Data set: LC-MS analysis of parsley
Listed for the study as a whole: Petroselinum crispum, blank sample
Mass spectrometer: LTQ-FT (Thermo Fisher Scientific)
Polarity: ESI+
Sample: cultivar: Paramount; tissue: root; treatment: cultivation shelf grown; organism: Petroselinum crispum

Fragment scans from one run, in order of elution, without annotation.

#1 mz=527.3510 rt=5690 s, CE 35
70-100%: 467.413
30-70%: 485.374
10-30%: 383.434, 508.500, 509.492
0-10%: 269.241, 327.105, 329.338, 333.349, 341.316, 347.358, 355.227, 368.286, 369.344, 381.208, 397.360, 401.427, 429.497, 439.396, 449.660, 457.522, 499.480

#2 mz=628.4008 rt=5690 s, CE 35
70-100%: 568.406, 609.469
30-70%: 508.303, 526.599, 567.621, 586.437, 610.596
10-30%: 233.023, 375.114, 400.404, 413.785, 415.387, 457.422, 527.429, 553.420, 554.498, 565.051, 569.474, 581.499, 591.600, 595.737, 611.373

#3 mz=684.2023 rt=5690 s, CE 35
70-100%: 429.071, 597.462
30-70%: 341.016, 419.352, 557.459, 598.561, 665.574
10-30%: 271.007, 287.173, 355.233, 358.748, 435.330, 493.388, 525.481, 551.382, 611.574, 623.602, 639.684, 666.442
0-10%: 507.458, 651.370, 667.196

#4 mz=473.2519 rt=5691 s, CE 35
70-100%: 455.343
30-70%: 454.506
10-30%: 373.151, 409.345, 412.759, 423.206, 430.529, 437.434, 439.195, 441.357, 445.407
0-10%: 209.096, 282.134, 337.285, 345.302, 365.302, 391.238, 399.422, 403.438, 413.454, 419.271, 427.338

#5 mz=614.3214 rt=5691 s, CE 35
70-100%: 595.513, 596.472
30-70%: 357.256, 553.533, 582.479
10-30%: 351.235, 352.260, 377.322, 455.450, 483.245, 485.475, 492.989, 507.385, 510.772, 524.870, 539.493, 556.340, 565.386, 567.745, 568.511, 586.363, 597.332

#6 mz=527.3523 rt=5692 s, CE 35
70-100%: 467.394
30-70%: 485.439
10-30%: 439.439, 508.818, 509.488
0-10%: 369.428, 383.386, 387.414, 397.462, 401.354, 453.389, 498.369, 499.420

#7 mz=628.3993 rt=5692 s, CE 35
70-100%: 568.467
30-70%: 526.469, 586.365, 609.511, 610.471
10-30%: 375.328, 467.529, 508.420, 567.708, 582.178, 611.552
0-10%: 308.076, 374.691, 428.438, 455.398, 501.411, 527.473, 532.432, 540.708, 553.749, 579.205, 583.636

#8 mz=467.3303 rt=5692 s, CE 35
70-100%: 369.358, 449.313
30-70%: 341.291, 368.337, 382.331, 383.436, 439.360
10-30%: 243.203, 255.170, 257.219, 271.253, 283.207, 285.317, 299.305, 327.197, 339.234, 355.430, 365.371, 367.390, 397.431, 423.484, 425.426

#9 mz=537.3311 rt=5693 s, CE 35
70-100%: 311.147
10-30%: 267.221, 519.444
0-10%: 182.136, 193.078, 297.323, 299.365, 363.375, 406.236, 449.547, 477.485, 479.468, 518.543, 520.382

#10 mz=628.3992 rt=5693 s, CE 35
70-100%: 568.508
30-70%: 508.482, 526.594, 586.445, 610.550
10-30%: 467.569, 498.530, 609.467
0-10%: 220.948, 363.291, 375.367, 525.385, 527.576, 567.736, 569.689, 570.576, 582.396, 583.054, 593.434, 596.645, 599.692, 611.454

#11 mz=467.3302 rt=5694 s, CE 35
70-100%: 369.365, 449.406
30-70%: 257.153, 341.341, 355.309, 368.252, 382.369, 383.320, 439.454
10-30%: 243.144, 255.147, 269.196, 271.274, 283.196, 285.168, 299.239, 313.311, 339.321, 343.281, 367.307, 397.336, 411.437

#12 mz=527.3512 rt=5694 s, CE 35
70-100%: 467.396
30-70%: 485.406
10-30%: 509.465
0-10%: 269.264, 368.299, 369.298, 383.377, 481.509, 499.411
